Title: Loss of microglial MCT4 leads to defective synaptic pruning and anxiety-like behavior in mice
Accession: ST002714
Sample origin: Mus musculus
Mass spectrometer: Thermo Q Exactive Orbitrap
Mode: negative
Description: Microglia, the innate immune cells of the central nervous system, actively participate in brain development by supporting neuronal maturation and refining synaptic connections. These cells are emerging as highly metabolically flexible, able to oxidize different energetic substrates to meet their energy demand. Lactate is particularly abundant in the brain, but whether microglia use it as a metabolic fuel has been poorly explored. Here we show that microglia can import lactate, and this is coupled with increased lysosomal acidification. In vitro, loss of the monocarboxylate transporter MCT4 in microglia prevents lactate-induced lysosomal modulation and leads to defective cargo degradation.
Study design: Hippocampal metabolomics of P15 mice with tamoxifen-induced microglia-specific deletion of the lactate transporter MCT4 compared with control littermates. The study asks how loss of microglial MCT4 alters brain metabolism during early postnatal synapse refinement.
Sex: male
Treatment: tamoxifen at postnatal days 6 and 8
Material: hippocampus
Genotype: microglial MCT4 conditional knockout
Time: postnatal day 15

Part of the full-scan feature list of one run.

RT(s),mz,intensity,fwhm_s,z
35,152.994,5.3e4,2,-
35,413.072,5.1e4,2,-
35,105.018,5.0e4,2,-
35,560.140,4.9e4,2,-
35,315.096,4.8e4,2,-
35,138.889,4.6e4,2,-
35,294.028,4.1e4,2,-
35,752.099,3.4e4,1,-
35,429.057,3.4e4,2,-
35,145.013,3.0e4,3,-
35,263.070,2.8e4,2,-
35,150.888,2.0e4,3,-
35,489.142,9.0e4,2,-
35,182.058,8.4e4,2,-
35,290.088,7.0e4,2,-
35,421.054,6.3e4,2,-
35,189.039,5.8e4,1,-
35,321.087,5.6e4,2,-
35,107.024,5.6e4,7,-
35,309.046,5.2e4,2,-
35,379.007,4.1e4,1,-
35,287.051,4.0e4,2,-
35,92.926,3.7e4,3,-
35,143.045,3.7e4,2,-
35,470.130,3.2e4,2,-
35,239.936,3.1e4,4,-
35,217.082,2.8e4,2,-
35,179.055,2.6e4,1,-
35,144.029,2.0e4,2,-
35,352.082,1.9e4,2,-
35,80.915,1.8e4,2,-
35,204.003,9.0e4,3,-
35,493.108,7.9e4,1,-
35,122.984,6.9e4,3,-
35,335.079,6.5e4,1,-
35,529.121,6.5e4,1,-
35,542.009,5.9e4,1,-
35,378.012,5.5e4,3,-
35,613.160,5.3e4,2,-
35,98.965,5.2e4,3,-
35,152.533,4.5e4,1,-
35,585.051,4.5e4,1,-
35,479.093,4.3e4,1,-
35,78.955,3.6e4,4,-
35,186.044,3.6e4,2,-
35,288.120,3.1e4,2,-
35,156.924,2.8e4,3,-
35,445.980,2.7e4,1,-
35,562.073,2.7e4,2,-
35,316.012,2.7e4,2,-
35,76.519,2.7e4,2,-
35,94.923,2.7e4,3,-
35,322.070,1.5e4,2,-
36,134.045,6.2e4,2,-
36,426.035,5.1e4,3,-
36,126.904,3.6e4,1,-
36,141.007,3.2e4,2,-
36,247.048,1.9e4,1,-
36,466.014,1.9e4,2,-
36,469.077,1.8e4,2,-
36,359.054,1.7e4,1,-
36,252.025,1.4e4,2,-
36,154.927,7.0e4,4,-
36,197.969,6.1e4,3,-
36,286.060,2.1e4,2,-
36,133.990,1.9e4,2,-
36,146.981,1.8e4,2,-
36,295.031,1.7e4,2,-
36,315.002,1.6e4,2,-
36,96.971,4.7e4,2,-
37,137.034,5.4e4,2,-
37,259.970,7.5e4,3,-
37,112.984,6.3e4,4,-
37,369.021,3.7e4,2,-
37,84.989,3.7e4,2,-
37,247.970,2.9e4,2,-
37,536.066,2.7e4,2,-
37,177.967,2.6e4,2,-
37,163.060,2.5e4,2,-
37,211.038,1.5e4,2,-
37,172.957,1.5e4,2,-
37,120.055,1.4e4,2,-
38,86.023,9.1e4,18,-
38,115.039,7.9e4,2,-
38,174.991,6.4e4,1,-
38,235.973,5.2e4,4,-
38,234.975,4.0e4,2,-
38,201.024,2.5e4,2,-
38,143.070,2.1e4,3,-
38,187.009,2.0e4,2,-
38,164.894,1.8e4,2,-
38,171.101,1.8e4,2,-
38,98.034,1.4e4,2,-
38,217.029,8.1e4,2,-
38,471.070,7.9e4,1,-
38,266.088,7.6e4,1,-
38,155.045,4.0e4,2,-
38,177.039,3.5e4,1,-
38,269.088,1.9e4,2,-
38,113.034,8.4e4,5,-
38,265.026,6.9e4,3,-
38,192.022,4.8e4,3,-
38,284.098,4.3e4,2,-
38,346.074,3.5e4,1,-
38,307.114,3.0e4,2,-
38,84.044,2.6e4,2,-
38,281.996,2.4e4,2,-
38,93.969,2.0e4,2,-
39,81.951,9.5e4,2,-
39,282.119,8.7e4,2,-
39,112.986,8.5e4,2,-
39,250.020,7.6e4,2,-
39,128.006,6.8e4,2,-
39,121.990,5.9e4,2,-
39,640.070,5.5e4,1,-
39,268.103,5.4e4,2,-
39,376.032,4.8e4,1,-
39,80.963,4.4e4,2,-
39,280.103,2.2e4,3,-
39,87.044,8.0e4,4,-
39,125.997,6.1e4,2,-
39,292.058,5.5e4,3,-
39,299.102,4.1e4,1,-
39,206.010,3.8e4,2,-
39,205.921,3.6e4,2,-
39,429.956,3.0e4,2,-
39,93.008,1.8e4,4,-
39,220.118,8.3e4,2,-
39,150.021,6.5e4,2,-
39,466.123,5.9e4,2,-
39,298.113,4.5e4,3,-
39,318.029,4.2e4,3,-
39,108.011,3.8e4,2,-
40,100.998,8.5e4,3,-
40,291.167,5.3e4,1,-
40,113.023,4.6e4,2,-
40,120.011,2.5e4,2,-
40,418.038,2.3e4,2,-
40,789.225,1.6e4,2,-
40,898.314,9.6e4,1,1
40,276.131,8.9e4,1,-
40,228.038,8.7e4,2,-
40,282.051,7.7e4,1,-
40,149.044,6.1e4,2,-
40,407.200,5.9e4,1,-
40,171.076,5.4e4,1,-
40,527.165,4.6e4,1,-
40,271.080,4.3e4,3,-
40,97.027,3.8e4,1,-
40,179.034,3.8e4,1,-
40,609.137,3.5e4,2,-
40,212.064,3.0e4,2,-
40,370.146,2.9e4,1,-
40,97.003,2.8e4,1,-
40,740.206,2.4e4,1,-
40,533.142,2.3e4,1,-
40,313.128,2.1e4,3,-
40,402.150,2.0e4,1,-
40,355.001,2.0e4,2,-
40,105.044,1.8e4,4,-
40,341.108,1.7e4,2,-
40,98.034,1.1e4,1,-
40,209.029,7.7e4,5,-
40,359.108,5.6e4,1,-
40,198.048,5.0e4,3,-
40,136.050,3.5e4,3,-
40,209.066,3.3e4,2,-
40,166.038,2.7e4,2,-
40,478.108,1.6e4,1,-
40,274.035,1.3e4,2,-
41,163.060,6.3e4,2,-
41,223.081,4.1e4,2,-
41,155.058,1.9e4,2,-
41,96.971,1.3e4,4,-
41,165.039,7.1e4,3,-
41,83.012,6.9e4,2,-
41,222.097,3.9e4,2,-
41,254.033,2.4e4,2,-
41,158.892,1.4e4,5,-
41,293.063,1.3e4,3,-
41,228.029,1.2e4,3,-
41,154.974,1.2e4,3,-
41,156.000,7.0e3,3,-
41,124.986,9.3e4,2,-
41,144.001,7.5e4,2,-
41,175.024,6.6e4,2,-
41,298.023,6.2e4,1,-
41,334.044,5.1e4,2,-
41,68.997,4.8e4,2,-
41,168.077,4.2e4,3,-
41,157.086,3.9e4,2,-
41,272.934,3.9e4,2,-
41,187.108,3.1e4,3,-
41,348.060,3.0e4,2,-
41,190.991,2.9e4,1,-
41,401.057,2.4e4,2,-
41,253.092,1.7e4,3,-
41,160.060,1.5e4,3,-
41,161.893,1.4e4,6,-
41,301.059,1.2e4,2,-
